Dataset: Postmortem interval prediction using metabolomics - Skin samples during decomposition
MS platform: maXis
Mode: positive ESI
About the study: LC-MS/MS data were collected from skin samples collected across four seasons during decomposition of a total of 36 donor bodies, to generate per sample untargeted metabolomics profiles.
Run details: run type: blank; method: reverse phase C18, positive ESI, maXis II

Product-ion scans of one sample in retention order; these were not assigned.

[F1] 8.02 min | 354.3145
331.301|100
95.017|19
331.241|17
177.970|12
349.308|12
117.074|11
333.276|9
313.291|9
332.306|8
254.252|8
252.276|8
80.948|7
127.147|7
243.207|7
313.274|7
332.251|6
247.189|6
314.289|5
333.914|5
257.208|5

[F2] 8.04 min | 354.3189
331.296|100
354.317|86
99.060|23
332.305|20
129.074|19
95.012|17
331.237|17
349.329|17
313.304|17
312.325|15
131.088|14
349.301|14
117.069|14
352.108|13
107.054|13
295.092|13
333.257|12
222.031|11
247.202|11
333.285|9
313.181|8
121.068|6

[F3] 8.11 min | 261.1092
261.106|100
242.635|4

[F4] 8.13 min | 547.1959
337.105|100
338.106|28
337.051|23
233.073|17
308.694|10
235.090|9
233.045|8
233.181|7
338.066|7
339.063|7
336.955|4

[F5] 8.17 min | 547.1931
337.104|100
233.070|22
338.115|20
123.113|8
337.009|7
503.153|7
531.484|7
237.219|6
144.095|6
232.992|6
335.150|6
236.822|6
478.996|5
234.065|5
236.997|5
365.131|4

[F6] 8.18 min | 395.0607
337.100|100
80.949|15
327.229|11
355.951|11
338.110|10
393.225|10
354.272|10
309.254|8
121.038|8
337.060|7

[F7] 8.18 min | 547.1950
337.105|100
233.080|41
338.108|31
337.024|20
233.041|14
338.045|13
339.096|13
298.312|11
269.313|8
269.204|7
508.994|7
233.270|4

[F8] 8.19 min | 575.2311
337.104|100
365.134|96
261.111|35
366.139|31
338.088|20
338.130|15
262.114|12
367.157|11
364.155|11
273.074|10
261.149|9
367.104|9
261.021|8
233.085|7
262.088|7
339.318|7
259.083|6
260.126|6
263.099|6
366.088|5
339.095|5

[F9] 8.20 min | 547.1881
337.107|100
337.052|36
119.085|14
338.107|13
338.078|13
545.334|11
190.033|11
337.015|10
476.274|10
338.141|8
233.092|7
233.022|7
215.071|6
545.269|6
265.943|5
508.324|5
233.083|5
339.104|5

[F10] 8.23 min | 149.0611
149.062|100
105.040|15

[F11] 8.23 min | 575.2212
337.101|100
365.129|93
261.105|90
366.116|40
338.105|28
395.380|21
380.807|17
277.066|17
366.070|16
133.082|16
261.074|15
366.144|15
573.509|15
367.148|14
413.336|14
262.115|13
233.151|12
441.001|11
503.336|11
422.082|10
263.713|9
319.165|7

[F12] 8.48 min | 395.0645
337.102|100
109.100|29
354.996|25
245.155|24
207.131|23
338.102|23
337.062|23
336.985|21
337.213|21
214.077|16
145.104|16
393.240|16
277.158|14
393.309|13
340.177|13
338.073|11
335.285|9
227.199|9

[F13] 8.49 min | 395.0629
337.106|100
80.945|19
339.096|11
338.110|10
173.130|8
175.132|8
359.915|7
145.094|7
377.323|7
379.320|7
393.277|4

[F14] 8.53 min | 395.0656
337.105|100
337.065|28
185.081|14
349.190|14
361.364|12
393.282|12
392.409|11
172.123|11
262.030|11
393.255|9
275.288|8
351.256|7
309.123|6
254.040|6
107.960|5

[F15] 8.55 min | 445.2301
445.230|100
443.322|42
179.067|28
305.121|25
102.092|23
119.045|23
132.104|22
234.080|18
277.048|18
316.109|16
289.284|15
372.170|15
337.093|14
233.077|14
283.186|13
333.107|13
243.114|13
443.361|11
372.085|11
426.349|11
407.335|9

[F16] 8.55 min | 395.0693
337.105|100
337.018|24
159.122|15
376.264|14
143.012|13
168.042|10
350.786|9
337.186|9
359.230|8

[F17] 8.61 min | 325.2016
257.137|100
264.181|78
309.211|75
125.098|71
281.896|68
231.869|61
261.897|46
225.282|15

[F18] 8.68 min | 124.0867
124.088|100

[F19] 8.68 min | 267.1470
250.149|100
249.111|95

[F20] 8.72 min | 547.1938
337.105|100
338.107|41
233.073|32
337.047|30
545.414|25
126.056|24
193.111|18
306.135|17
532.884|15
351.092|14
234.078|13
267.153|12
319.231|12
337.376|9
508.330|5
545.319|5
337.965|5
338.655|5

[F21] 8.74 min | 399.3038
337.112|100
140.151|47
105.032|37
157.084|26
249.945|22
234.985|22
232.043|14
397.342|9
397.284|9

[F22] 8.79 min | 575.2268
337.098|100
365.143|95
261.115|49
366.145|46
263.141|20
167.147|16
233.065|15
243.100|14
262.114|14
338.098|13
111.125|12
414.379|12
489.736|11
534.609|11
320.231|10
209.207|9
373.237|9
261.314|7
325.058|7
297.080|5

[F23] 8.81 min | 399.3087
399.314|100
339.122|41
380.326|22
261.104|21
337.063|19
337.090|19
307.079|19
343.231|19
331.116|18
215.153|18
397.304|18
379.318|11

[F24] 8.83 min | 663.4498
663.442|100
495.259|66
439.198|47
383.138|45
327.077|38
551.328|37
607.383|34
496.262|25
552.325|23
608.393|12
440.210|12
384.140|9
497.270|8
307.107|7
251.048|6
383.074|5
385.142|5
440.145|5
328.072|4
609.382|4
496.173|3

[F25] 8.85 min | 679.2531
365.132|100
337.102|57
366.134|26
338.107|15
663.465|12
327.076|10
495.274|10
663.427|10
551.331|7
607.393|7
439.216|5
664.403|5
551.298|4
552.346|4

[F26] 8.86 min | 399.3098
399.312|100
337.086|26
397.292|23
217.102|20
249.051|16
303.961|16
341.982|14
339.265|9
293.122|7
230.062|5
341.701|3

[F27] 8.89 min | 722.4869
663.449|100
685.437|55
607.393|42
664.451|40
495.263|37
439.193|36
551.328|36
440.209|26
608.397|24
383.145|18
552.319|16
496.251|16
665.453|15
327.068|13
327.093|13
553.317|8
328.074|7
551.245|7
338.095|7
497.275|6
441.225|6
175.152|6

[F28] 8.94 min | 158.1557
158.154|100
131.083|23
141.087|22
83.049|21

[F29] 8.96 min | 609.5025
609.507|100
267.156|6
107.970|5
265.147|4
390.236|4
173.139|4
268.156|4
293.164|3
607.453|3
257.109|2
286.216|2
280.241|2
607.686|2
487.752|2

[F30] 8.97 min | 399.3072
399.308|100
397.389|17
205.188|12
338.064|10
340.065|9
339.101|7
397.294|7
